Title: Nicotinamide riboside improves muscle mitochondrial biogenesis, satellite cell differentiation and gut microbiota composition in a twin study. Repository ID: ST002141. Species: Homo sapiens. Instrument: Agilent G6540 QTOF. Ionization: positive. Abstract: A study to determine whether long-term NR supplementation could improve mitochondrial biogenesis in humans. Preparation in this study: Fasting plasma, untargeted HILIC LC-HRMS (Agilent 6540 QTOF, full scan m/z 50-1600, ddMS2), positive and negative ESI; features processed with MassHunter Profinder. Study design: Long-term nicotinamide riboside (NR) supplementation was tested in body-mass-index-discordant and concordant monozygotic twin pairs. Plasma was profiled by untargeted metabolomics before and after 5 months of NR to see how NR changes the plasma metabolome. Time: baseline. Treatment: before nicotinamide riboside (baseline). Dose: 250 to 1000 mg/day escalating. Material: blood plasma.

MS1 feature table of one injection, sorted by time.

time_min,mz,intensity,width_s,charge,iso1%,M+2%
5.93,147.113,2.2e3,4,-,-,-
5.93,537.536,9.0e2,32,-,-,-
5.93,76.039,7.1e2,2,-,-,-
5.93,243.289,4.7e2,10,-,-,-
5.93,223.988,4.0e2,6,-,-,-
5.94,284.295,1.5e3,40,-,-,-
5.94,308.294,9.5e2,17,-,-,-
5.95,148.097,1.0e3,4,-,-,-
5.95,261.145,8.3e2,2,-,-,-
5.95,193.142,8.1e2,11,-,-,-
5.95,169.096,5.1e2,2,-,-,-
5.95,361.018,4.4e2,7,-,-,-
5.95,134.967,3.8e2,13,-,-,-
5.97,239.149,9.7e2,6,-,-,-
5.97,330.238,6.6e2,2,-,-,-
5.97,565.567,5.8e2,21,-,-,-
5.97,237.231,5.2e2,10,-,-,-
5.97,295.211,4.8e2,6,-,-,-
5.97,361.023,4.1e2,12,-,-,-
5.98,147.076,9.6e2,4,-,-,-
5.98,189.086,6.9e2,6,-,-,-
5.98,142.948,3.8e2,17,-,-,-
5.99,56.049,1.9e3,3,-,-,-
5.99,782.509,5.4e2,3,-,-,-
5.99,572.235,4.7e2,4,-,-,-
5.99,149.024,4.3e2,6,-,-,-
6.00,164.030,1.6e3,3,-,-,-
6.00,198.159,9.3e2,21,-,-,-
6.00,316.320,6.0e2,12,-,-,-
6.00,416.149,5.5e2,8,-,-,-
6.00,123.055,5.0e2,9,-,-,-
6.00,141.065,4.3e2,9,-,-,-
6.01,384.347,9.4e2,12,1,33,-
6.01,272.233,5.1e2,5,-,-,-
6.01,105.073,4.3e2,6,-,-,-
6.02,189.088,7.2e2,8,-,-,-
6.02,189.122,6.5e2,3,-,-,-
6.02,251.185,4.7e2,6,-,-,-
6.02,384.403,4.4e2,6,-,-,-
6.03,197.090,1.4e3,6,-,-,-
6.03,216.969,4.5e2,12,-,-,-
6.03,541.452,4.2e2,6,-,-,-
6.03,149.023,3.9e2,7,-,-,-
6.04,600.468,7.8e2,34,-,-,-
6.04,483.408,7.1e2,12,-,-,-
6.04,266.222,5.5e2,9,-,-,-
6.04,156.112,4.7e2,9,-,-,-
6.04,628.496,4.4e2,11,-,-,-
6.04,378.321,4.2e2,6,-,-,-
6.05,395.356,9.0e2,10,-,-,-
6.05,223.218,4.8e2,5,-,-,-
6.06,184.072,1.7e3,3,-,-,-
6.06,244.129,1.3e3,2,-,-,-
6.06,288.291,1.1e3,10,-,-,-
6.06,137.070,3.8e2,13,-,-,-
6.07,372.346,4.4e2,6,-,-,-
6.08,428.337,5.1e2,18,-,-,-
6.08,229.198,4.7e2,14,-,-,-
6.08,439.385,4.3e2,8,-,-,-
6.08,538.539,4.0e2,7,-,-,-
6.08,615.486,4.0e2,21,-,-,-
6.09,165.111,6.3e2,5,-,-,-
6.09,272.230,6.1e2,3,-,-,-
6.09,339.036,6.0e2,7,-,-,-
6.09,155.080,5.5e2,10,-,-,-
6.09,708.508,4.7e2,16,-,-,-
6.09,282.279,4.6e2,27,-,-,-
6.09,250.178,3.9e2,7,-,-,-
6.10,184.144,1.6e3,8,-,-,-
6.10,556.441,9.1e2,25,1,40,-
6.10,116.071,7.7e2,4,-,-,-
6.10,88.076,7.6e2,2,-,-,-
6.10,658.511,5.5e2,20,-,-,-
6.10,125.986,4.6e2,14,-,-,-
6.11,180.087,9.9e2,12,-,-,-
6.11,138.057,8.7e2,2,-,-,-
6.11,394.164,8.5e2,21,-,-,-
6.11,203.114,5.4e2,6,-,-,-
6.11,195.186,5.4e2,21,-,-,-
6.11,226.181,5.1e2,14,-,-,-
6.11,147.983,4.2e2,9,-,-,-
6.12,198.127,2.1e3,164,-,-,-
6.12,435.322,1.0e3,7,-,-,-
6.12,199.129,9.3e2,14,-,-,-
6.12,469.390,4.5e2,12,-,-,-
6.12,134.966,4.5e2,9,-,-,-
6.13,367.150,1.5e3,4,-,-,-
6.13,208.134,5.6e2,46,-,-,-
6.13,152.117,4.9e2,18,-,-,-
6.13,210.160,4.7e2,15,-,-,-
6.13,285.297,4.5e2,5,-,-,-
6.14,615.483,4.9e2,9,-,-,-
6.14,389.131,4.5e2,2,-,-,-
6.15,413.267,6.4e2,22,-,-,-
6.15,145.097,4.9e2,4,-,-,-
6.16,227.175,8.4e2,23,-,-,-
6.16,156.114,4.1e2,9,-,-,-
6.17,269.124,2.0e3,3,-,-,-
6.17,152.038,1.8e3,4,-,-,-
6.17,244.193,7.2e2,12,-,-,-
